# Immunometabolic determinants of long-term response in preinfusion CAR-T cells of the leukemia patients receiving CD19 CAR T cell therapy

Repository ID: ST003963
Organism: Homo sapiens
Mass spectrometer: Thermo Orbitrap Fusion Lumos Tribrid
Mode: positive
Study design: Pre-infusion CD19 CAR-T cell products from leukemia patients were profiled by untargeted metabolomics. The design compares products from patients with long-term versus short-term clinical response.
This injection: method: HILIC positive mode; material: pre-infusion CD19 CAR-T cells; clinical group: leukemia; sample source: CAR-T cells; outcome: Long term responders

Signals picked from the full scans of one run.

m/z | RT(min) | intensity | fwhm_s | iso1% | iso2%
104.0706 | 10.64 | 3.6e5 | 5 | - | -
204.9947 | 10.65 | 1.7e5 | 55 | - | -
129.1022 | 10.66 | 4.9e5 | 5 | - | -
167.9641 | 10.66 | 9.0e4 | 55 | - | -
157.9746 | 10.67 | 5.9e5 | 103 | - | -
125.0709 | 10.68 | 3.4e5 | 24 | - | -
163.9684 | 10.68 | 2.4e5 | 46 | - | -
238.9526 | 10.68 | 1.2e5 | 80 | - | -
165.9653 | 10.69 | 1.3e5 | 48 | - | -
159.9700 | 10.70 | 2.4e5 | 96 | - | -
538.1637 | 10.72 | 2.3e5 | 171 | - | -
74.0964 | 10.73 | 6.0e5 | 10 | - | -
83.0603 | 10.73 | 4.6e5 | 7 | - | -
327.0083 | 10.73 | 3.7e5 | 120 | - | -
371.3156 | 10.73 | 1.1e5 | 121 | - | -
129.1022 | 10.74 | 5.5e5 | 7 | - | -
90.0913 | 10.74 | 5.4e5 | 10 | - | -
96.0443 | 10.74 | 5.3e5 | 11 | - | -
113.0709 | 10.74 | 4.2e5 | 55 | - | -
83.0603 | 10.81 | 4.7e5 | 3 | - | -
175.9853 | 10.81 | 2.5e5 | 93 | - | -
139.9879 | 10.82 | 4.8e5 | 97 | - | -
536.1653 | 10.83 | 7.5e5 | 175 | - | -
142.9481 | 10.83 | 5.0e5 | 70 | - | -
610.1840 | 10.83 | 2.6e5 | 316 | - | -
104.9923 | 10.83 | 2.0e5 | 26 | - | -
175.0012 | 10.83 | 1.7e5 | 88 | - | -
262.9070 | 10.83 | 1.5e5 | 69 | - | -
280.9543 | 10.83 | 8.8e4 | 24 | - | -
90.0913 | 10.84 | 6.1e5 | 6 | - | -
141.9833 | 10.84 | 1.8e5 | 97 | - | -
96.0443 | 10.85 | 6.4e5 | 6 | - | -
74.0964 | 10.86 | 6.4e5 | 3 | 5 | -
88.0757 | 10.86 | 2.6e5 | 70 | - | -
113.0709 | 10.88 | 4.8e5 | 10 | - | -
95.0603 | 10.90 | 3.5e5 | 75 | - | -
329.0053 | 10.90 | 3.4e5 | 120 | - | -
124.0869 | 10.91 | 3.6e5 | 2 | - | -
202.9942 | 10.91 | 1.8e5 | 90 | - | -
98.9841 | 10.91 | 1.6e5 | 119 | - | -
196.0040 | 10.91 | 1.3e5 | 97 | - | -
178.2853 | 10.92 | 1.6e5 | 4 | - | -
137.0709 | 10.92 | 2.0e5 | 35 | - | -
96.0443 | 10.93 | 6.6e5 | 5 | - | -
83.0603 | 10.94 | 5.9e5 | 6 | - | -
74.0964 | 10.95 | 6.2e5 | 2 | 6 | -
154.9774 | 10.96 | 2.2e5 | 90 | - | -
74.0964 | 10.98 | 6.6e5 | 4 | - | -
90.0913 | 10.99 | 7.8e5 | 10 | - | -
100.0757 | 10.99 | 4.5e5 | 77 | - | -
354.8669 | 11.00 | 1.0e5 | 56 | - | -
124.0869 | 11.01 | 8.0e5 | 4 | - | -
129.1022 | 11.02 | 7.4e5 | 12 | - | -
104.0706 | 11.02 | 4.8e5 | 21 | - | -
96.0443 | 11.03 | 7.6e5 | 6 | - | -
83.0603 | 11.03 | 6.2e5 | 5 | - | -
90.0913 | 11.04 | 8.9e5 | 2 | - | -
234.9069 | 11.04 | 8.9e4 | 33 | - | -
113.0709 | 11.06 | 5.6e5 | 8 | - | -
104.0705 | 11.06 | 5.2e5 | 2 | - | -
99.0553 | 11.07 | 3.9e5 | 82 | - | -
94.0651 | 11.08 | 1.2e5 | 77 | - | -
83.0603 | 11.10 | 6.5e5 | 3 | - | -
104.0706 | 11.10 | 4.9e5 | 3 | - | -
684.2025 | 11.10 | 9.6e4 | 128 | - | -
129.1022 | 11.12 | 7.8e5 | 11 | - | -
113.0709 | 11.12 | 5.7e5 | 4 | - | -
158.0812 | 11.12 | 9.1e4 | 63 | - | -
125.0363 | 11.13 | 2.4e5 | 75 | - | -
332.8851 | 11.14 | 9.6e4 | 52 | - | -
74.0964 | 11.15 | 6.9e5 | 6 | - | -
104.0706 | 11.15 | 5.1e5 | 4 | - | -
95.0603 | 11.15 | 4.0e5 | 12 | - | -
88.0757 | 11.16 | 3.4e5 | 48 | - | -
136.0664 | 11.16 | 9.8e4 | 13 | - | -
199.1693 | 11.19 | 1.5e5 | 101 | - | -
163.1329 | 11.19 | 1.4e5 | 99 | - | -
90.0913 | 11.20 | 1.0e6 | 13 | - | -
96.0443 | 11.20 | 8.5e5 | 6 | 8 | -
132.1019 | 11.20 | 3.4e5 | 53 | - | -
83.0603 | 11.21 | 6.3e5 | 5 | - | -
182.0925 | 11.22 | 8.9e4 | 56 | - | -
124.0869 | 11.23 | 4.6e5 | 10 | - | -
116.0899 | 11.23 | 1.2e5 | 61 | - | -
136.0756 | 11.23 | 1.1e5 | 86 | - | -
141.0785 | 11.23 | 1.1e5 | 52 | - | -
96.0443 | 11.25 | 8.3e5 | 4 | - | -
95.0603 | 11.27 | 4.4e5 | 61 | - | -
113.0709 | 11.28 | 5.9e5 | 7 | - | -
114.0549 | 11.28 | 2.1e5 | 78 | - | -
111.0552 | 11.29 | 5.6e5 | 59 | - | -
169.0971 | 11.29 | 2.2e5 | 61 | - | -
100.0393 | 11.29 | 1.2e5 | 55 | - | -
129.1022 | 11.30 | 9.3e5 | 10 | - | -
96.0443 | 11.30 | 8.7e5 | 5 | - | -
124.0869 | 11.30 | 8.4e5 | 3 | - | -
83.0603 | 11.30 | 6.8e5 | 9 | 6 | -
126.0550 | 11.30 | 6.0e5 | 60 | - | -
104.0706 | 11.30 | 5.8e5 | 8 | - | -
86.0600 | 11.30 | 3.9e5 | 70 | - | -
